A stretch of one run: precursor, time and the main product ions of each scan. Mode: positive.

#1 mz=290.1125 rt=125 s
<mass>288.1479 288.1290 273.0957 272.0918 245.0820 244.1158 235.0483 230.1298 230.0836 215.1395 200.0916 170.0790 128.0678 126.0578</mass>
<rel>42 33 70 100 43 35 44 43 72 34 33 31 39 35</rel>

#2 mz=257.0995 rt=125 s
<mass>257.0976 252.9494 241.0910 239.0978 238.1024 236.0847 233.0114 210.0870 191.1165 143.1198 138.9813 136.0699 131.0522 122.0611</mass>
<rel>100 6 5 5 7 9 7 5 6 6 5 9 8 8</rel>

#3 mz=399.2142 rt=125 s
<mass>399.2114 397.1940 381.1653 375.6745 334.1299 299.1497 274.1083 269.0958 235.1440 221.1122 205.0456 202.0880 188.1364 158.0879</mass>
<rel>100 10 6 5 5 6 5 6 4 5 4 7 5 4</rel>

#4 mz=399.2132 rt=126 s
<mass>399.2137 397.1684 382.1537 380.1862 379.1410 337.1409 299.1615 271.1750 235.0451 208.0829 140.0694 126.0944 123.0470 90.9095</mass>
<rel>100 6 5 6 5 4 14 4 5 4 4 3 4 4</rel>

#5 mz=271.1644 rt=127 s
<mass>271.1635 261.1580 252.1110 194.1228 173.0712 171.1105 165.9935 157.1038 155.0870 144.0986 120.0829 116.0654 108.0800 86.0989</mass>
<rel>100 5 5 5 5 7 5 6 5 8 6 10 5 7</rel>

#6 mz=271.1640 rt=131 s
<mass>271.1637 269.1420 263.0058 253.1526 252.1205 239.0722 206.0351 201.0527 187.0719 186.0705 176.0728 170.0863 136.0730 110.0699</mass>
<rel>100 5 5 5 7 8 5 4 4 6 5 4 4 8</rel>

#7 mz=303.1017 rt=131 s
<mass>303.1022 301.1768 301.1547 301.1190 286.1041 280.9229 274.1043 255.0637 244.1001 241.1588 227.1740 187.0975 86.0973 84.0782</mass>
<rel>100 27 28 20 18 19 24 19 17 18 17 18 22 17</rel>

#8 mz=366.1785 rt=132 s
<mass>366.1790 364.1914 349.1766 348.1674 348.1125 347.1678 333.6609 312.0980 255.1349 221.0949 212.1053 205.0872 152.0801 130.0853</mass>
<rel>60 10 15 20 9 100 9 8 9 9 10 8 9 16</rel>

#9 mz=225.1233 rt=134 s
<mass>225.1201 207.1125 206.0806 180.0657 179.1180 175.0532 167.0982 166.0810 165.0577 153.0724 151.0700 148.0978 121.0772 112.0354</mass>
<rel>100 16 16 18 9 10 10 10 18 10 9 18 14 8</rel>

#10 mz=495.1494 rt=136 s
<mass>495.1497 493.2195 493.1733 492.2456 492.1959 477.1864 415.2030 375.1987 239.0947 233.9716 223.0928 196.1425 157.0472 119.0855</mass>
<rel>100 15 10 8 10 11 13 15 9 8 7 7 7 9</rel>

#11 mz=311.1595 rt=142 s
<mass>311.1599 309.1801 309.1333 294.1035 293.1500 274.1086 249.1227 236.0993 211.1069 193.0939 181.0495 175.0869 139.0365 116.0677</mass>
<rel>100 21 2 3 5 3 2 2 8 8 3 3 2 3</rel>

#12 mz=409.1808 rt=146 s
<mass>409.1819 407.1886</mass>
<rel>72 100</rel>

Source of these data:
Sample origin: Homo sapiens
Mass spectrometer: maXis
Preparation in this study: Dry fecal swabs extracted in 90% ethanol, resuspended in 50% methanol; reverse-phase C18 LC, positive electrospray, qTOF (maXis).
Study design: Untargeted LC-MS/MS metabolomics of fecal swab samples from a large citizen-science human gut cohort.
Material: feces
Clinical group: healthy
Extract: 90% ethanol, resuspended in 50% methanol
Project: AmericanGut3K dataset
Repository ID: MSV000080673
